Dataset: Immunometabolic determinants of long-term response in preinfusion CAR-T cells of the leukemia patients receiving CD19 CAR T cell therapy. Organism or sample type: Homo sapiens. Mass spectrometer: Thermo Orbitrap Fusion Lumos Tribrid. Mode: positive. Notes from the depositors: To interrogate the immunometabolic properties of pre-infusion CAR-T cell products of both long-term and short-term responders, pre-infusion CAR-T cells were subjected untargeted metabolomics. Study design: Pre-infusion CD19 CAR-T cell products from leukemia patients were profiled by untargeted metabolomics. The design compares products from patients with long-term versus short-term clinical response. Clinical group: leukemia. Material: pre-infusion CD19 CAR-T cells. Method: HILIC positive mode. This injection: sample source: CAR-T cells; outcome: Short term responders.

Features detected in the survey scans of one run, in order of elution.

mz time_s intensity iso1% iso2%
89.0345 2 8.9e5 - -
108.0553 2 4.3e5 - -
82.0651 2 2.4e5 - -
171.0763 2 1.2e5 - -
74.0600 3 9.1e5 - -
102.0913 3 4.7e5 - -
96.0682 3 3.1e5 - -
101.1073 3 3.1e5 - -
102.1277 3 9.3e5 - -
226.1803 3 9.2e5 - -
146.9804 3 8.5e5 - -
338.3418 3 8.3e5 27 -
170.1175 3 6.8e5 - -
228.2323 3 5.8e5 - -
116.1069 3 4.1e5 - -
211.9932 3 3.6e5 - -
265.1629 3 3.4e5 - -
154.9774 3 3.1e5 - -
115.1229 3 3.0e5 - -
276.1958 3 2.9e5 - -
146.1540 3 2.6e5 - -
104.0706 3 2.3e5 - -
260.1493 3 2.1e5 - -
154.1226 3 2.0e5 - -
152.1070 3 2.0e5 - -
168.1019 3 2.0e5 - -
256.2635 3 2.0e5 - -
196.0040 3 1.9e5 - -
255.1591 3 1.8e5 - -
275.0946 3 1.7e5 - -
153.1023 3 1.7e5 - -
294.2064 3 1.6e5 - -
128.0705 3 1.6e5 - -
80.1310 3 1.6e5 - -
329.0053 3 1.5e5 - -
172.1332 3 1.5e5 - -
185.0922 3 1.5e5 - -
98.9841 3 1.5e5 - -
168.1131 3 1.3e5 - -
362.2173 3 1.3e5 - -
364.2332 3 1.2e5 - -
239.1643 3 1.2e5 - -
171.1015 3 1.1e5 - -
221.1173 3 8.3e4 - -
290.1600 4 3.4e5 - -
74.0982 4 3.1e5 - -
217.1047 4 2.8e5 - -
126.1106 4 2.5e5 - -
75.9948 4 2.4e5 - -
167.1066 4 2.4e5 - -
150.0914 4 2.1e5 - -
127.0753 4 1.9e5 - -
212.9914 4 1.6e5 - -
281.9940 4 1.4e5 - -
282.2791 4 1.3e5 - -
88.1120 4 1.3e5 - -
169.1335 4 1.2e5 - -
302.1964 4 1.1e5 - -
346.2224 4 1.1e5 - -
159.1165 4 9.8e4 - -
360.2015 4 9.5e4 - -
214.1437 4 5.1e5 - -
74.0985 4 4.1e5 - -
336.3262 4 2.4e5 - -
131.0814 4 2.0e5 - -
124.0393 4 1.6e5 - -
311.1855 4 1.2e5 - -
213.1484 4 1.1e5 - -
126.0549 4 9.5e4 - -
79.0416 4 9.3e4 - -
255.1229 4 9.0e4 - -
136.0756 5 1.9e5 - -
154.0863 5 1.6e5 - -
664.4566 5 1.2e5 - -
207.1591 5 1.1e5 - -
126.9719 5 1.1e5 - -
172.0968 5 1.1e5 - -
168.0654 5 1.0e5 - -
254.1390 5 9.8e4 - -
230.1752 6 2.9e5 - -
258.2064 6 1.7e5 - -
234.1490 6 1.4e5 - -
207.1378 6 1.2e5 - -
196.1261 6 1.2e5 - -
269.0996 7 3.3e5 - -
101.0790 7 1.6e5 - -
102.0549 7 1.5e5 - -
134.0964 7 1.2e5 - -
151.0866 7 1.9e5 - -
330.2641 7 1.0e5 - -
152.0706 8 3.2e5 - -
196.1445 8 1.8e5 - -
138.9688 8 1.4e5 - -
244.1184 8 1.2e5 - -
90.0105 8 1.1e5 - -
122.0601 8 1.0e5 - -
168.1382 8 9.3e4 - -
74.0987 8 3.8e5 - -
254.0179 8 3.0e5 - -
300.1807 8 1.2e5 - -
136.9709 8 1.1e5 - -
220.1333 8 1.1e5 - -
412.3426 8 1.0e5 - -
192.1020 8 9.8e4 - -
263.0947 8 9.2e4 - -
223.0827 8 8.6e4 - -
144.1020 8 8.5e4 - -
121.0635 9 1.4e5 - -
230.1395 9 1.2e5 - -
220.1696 9 1.1e5 - -
123.0665 9 8.7e4 - -
224.1282 9 8.7e4 - -
165.9829 10 2.0e5 - -
169.0971 10 1.7e5 - -
142.1226 10 1.5e5 - -
182.1540 10 1.3e5 - -
156.9906 10 1.2e5 - -
482.4052 10 9.7e4 - -
286.1651 10 9.7e4 - -
170.1539 10 9.6e4 - -
279.2320 10 9.2e4 - -
340.2846 11 1.4e5 - -
223.1330 11 1.3e5 - -
186.1125 12 1.7e5 - -
194.1176 12 1.4e5 - -
147.0553 12 1.4e5 - -
362.2174 12 1.2e5 - -
201.1234 12 1.2e5 - -
238.1439 12 1.1e5 - -
207.1379 12 1.1e5 - -
240.1960 12 1.1e5 - -
185.9971 12 1.1e5 - -
352.1422 12 9.9e4 - -
344.2282 12 9.8e4 - -
271.0143 12 9.5e4 - -
332.1705 12 8.8e4 - -
278.1751 12 8.3e4 - -
186.9932 12 2.0e5 - -
154.0443 12 1.4e5 - -
169.9859 12 1.4e5 - -
310.9185 12 1.3e5 - -
245.1942 12 1.1e5 - -
288.1806 12 1.0e5 - -
162.1277 12 8.5e4 - -
184.1696 13 9.3e4 - -
215.1036 13 1.1e5 - -
148.1121 13 1.1e5 - -
270.1461 13 1.0e5 - -
151.1230 13 8.8e4 - -
218.1398 13 8.2e4 - -
250.0253 15 5.4e5 - -
438.9895 15 1.0e5 - -
178.0724 15 9.0e4 - -
366.3000 15 8.6e4 - -
205.1222 15 8.4e4 - -
137.0709 15 2.0e5 - -
214.9836 15 1.6e5 - -
210.1601 15 1.1e5 - -
327.0083 15 1.0e5 - -
242.2116 15 1.0e5 - -
184.1333 15 9.3e4 - -
175.1118 15 8.2e4 - -
256.9160 15 8.2e4 - -
123.0802 16 8.9e5 - -
132.1019 16 6.4e5 - -
228.0198 16 3.4e5 - -
210.0091 16 3.3e5 - -
230.0041 16 2.8e5 - -
228.1596 16 1.4e5 - -
180.1384 16 1.2e5 - -
207.1491 16 1.0e5 - -
360.2017 16 9.6e4 - -
159.1166 16 9.1e4 - -
323.1852 16 8.2e4 - -
231.1354 16 1.6e5 - -
338.1455 16 8.3e4 - -
664.4567 17 9.7e4 - -
206.1399 17 9.1e4 - -
223.1694 17 8.6e4 - -
134.0712 17 1.6e5 - -
121.0636 17 1.5e5 - -
114.0742 17 1.4e5 - -
125.0841 17 1.3e5 - -
346.2223 17 9.5e4 - -
199.1077 17 8.5e4 - -
239.1279 18 1.3e5 - -
196.0969 18 8.6e4 - -
193.1335 18 8.3e4 - -
181.1085 19 1.4e5 - -
128.1182 19 1.3e5 - -
167.0815 19 1.1e5 - -
199.9991 19 1.9e5 - -
211.0103 19 1.5e5 - -
210.1125 19 1.2e5 - -
211.9971 19 1.2e5 - -
241.1435 19 1.0e5 - -
332.2070 19 9.8e4 - -
290.1056 19 9.1e4 - -
137.0821 20 4.1e5 - -
208.0209 20 1.4e5 - -
